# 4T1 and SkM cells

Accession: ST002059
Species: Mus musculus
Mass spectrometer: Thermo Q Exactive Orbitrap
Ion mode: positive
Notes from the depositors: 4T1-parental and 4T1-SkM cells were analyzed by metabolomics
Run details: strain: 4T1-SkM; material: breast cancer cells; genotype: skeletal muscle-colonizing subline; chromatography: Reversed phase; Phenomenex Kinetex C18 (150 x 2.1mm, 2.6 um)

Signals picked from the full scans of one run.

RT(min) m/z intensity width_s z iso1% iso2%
0.03 215.164 1.5e4 2 - - -
0.05 224.988 1.7e4 8 - - -
0.05 125.038 1.7e4 2 - - -
0.05 110.522 3.9e5 7 - - -
0.06 129.054 2.5e4 6 - - -
0.06 199.029 2.0e4 4 - - -
0.06 209.946 1.9e4 7 - - -
0.06 143.981 1.7e4 3 - - -
0.06 70.514 1.7e4 3 - - -
0.06 186.118 2.2e4 5 - - -
0.06 254.949 2.0e4 26 - - -
0.06 117.055 1.6e4 3 - - -
0.08 132.035 1.8e4 2 - - -
0.08 101.509 2.1e4 7 - - -
0.08 115.530 1.8e4 3 - - -
0.10 96.526 1.9e4 12 - - -
0.10 166.086 2.0e4 15 - - -
0.10 177.007 2.0e4 11 - - -
0.11 170.117 1.7e4 7 - - -
0.11 143.959 2.2e4 28 - - -
0.12 192.976 2.4e4 3 - - -
0.12 123.545 2.2e4 18 - - -
0.12 103.039 2.2e4 7 - - -
0.12 106.023 1.8e4 8 - - -
0.12 168.999 1.8e4 4 - - -
0.12 172.097 1.7e4 12 - - -
0.13 173.960 1.9e4 6 - - -
0.13 100.024 1.8e4 8 - - -
0.13 163.002 1.5e4 3 - - -
0.13 90.008 2.5e4 10 - - -
0.13 125.038 2.2e4 7 - - -
0.13 392.287 2.0e4 26 - - -
0.13 128.118 2.0e4 22 - - -
0.13 196.993 1.9e4 5 - - -
0.13 125.972 1.4e4 3 - - -
0.14 120.081 1.7e4 9 - - -
0.14 114.558 1.6e4 2 - - -
0.14 331.915 1.5e4 3 - - -
0.14 304.891 1.5e4 3 - - -
0.15 175.036 1.6e4 3 - - -
0.15 103.532 2.0e4 6 - - -
0.15 142.967 1.9e4 7 - - -
0.15 193.028 1.7e4 8 - - -
0.15 82.019 1.6e4 4 - - -
0.16 110.522 3.3e5 4 - - -
0.16 129.054 2.4e4 4 - - -
0.16 140.082 2.2e4 20 - - -
0.16 118.967 1.8e4 3 - - -
0.16 111.092 1.8e4 5 - - -
0.16 164.994 1.7e4 4 - - -
0.16 225.185 1.5e4 2 - - -
0.17 201.148 1.9e4 11 - - -
0.17 85.040 1.4e4 6 - - -
0.18 215.164 1.7e4 6 - - -
0.18 142.070 1.7e4 4 - - -
0.18 142.991 1.5e4 3 - - -
0.19 86.026 1.9e4 3 - - -
0.20 97.029 2.9e4 25 - - -
0.20 129.054 2.3e4 2 - - -
0.20 117.935 1.6e4 3 - - -
0.20 205.086 1.6e4 7 - - -
0.20 111.080 1.5e4 3 - - -
0.20 135.003 2.7e4 19 - - -
0.21 163.075 1.6e4 5 - - -
0.21 103.039 1.7e4 3 - - -
0.21 70.514 1.5e4 4 - - -
0.22 215.979 2.1e4 3 - - -
0.22 141.014 1.6e4 7 - - -
0.22 193.028 1.6e4 4 - - -
0.24 112.520 3.1e4 4 - - -
0.24 163.002 2.1e4 3 - - -
0.24 143.981 2.0e4 5 - - -
0.24 199.029 1.8e4 7 - - -
0.24 107.085 1.8e4 6 - - -
0.24 237.221 1.6e4 9 - - -
0.25 110.522 3.0e5 4 - - -
0.25 141.979 4.0e4 2 - - -
0.25 129.054 2.6e4 2 - - -
0.25 297.242 2.1e4 8 - - -
0.25 94.521 1.9e4 5 - - -
0.25 170.117 1.6e4 3 - - -
0.26 118.967 2.0e4 3 - - -
0.26 215.983 1.9e4 7 - - -
0.26 104.008 1.9e4 27 - - -
0.26 152.071 1.8e4 21 - - -
0.26 209.946 1.8e4 5 - - -
0.26 188.128 1.8e4 4 - - -
0.26 164.994 1.8e4 3 - - -
0.26 174.976 1.7e4 3 - - -
0.26 173.960 1.5e4 3 - - -
0.26 209.190 1.4e4 3 - - -
0.26 159.962 2.2e4 10 - - -
0.26 140.951 2.0e4 6 - - -
0.26 288.919 2.0e4 21 - - -
0.26 193.989 2.0e4 7 - - -
0.26 142.991 1.9e4 11 - - -
0.26 169.017 1.8e4 4 - - -
0.26 106.023 1.7e4 3 - - -
0.26 176.030 1.7e4 3 - - -
0.26 196.993 1.7e4 7 - - -
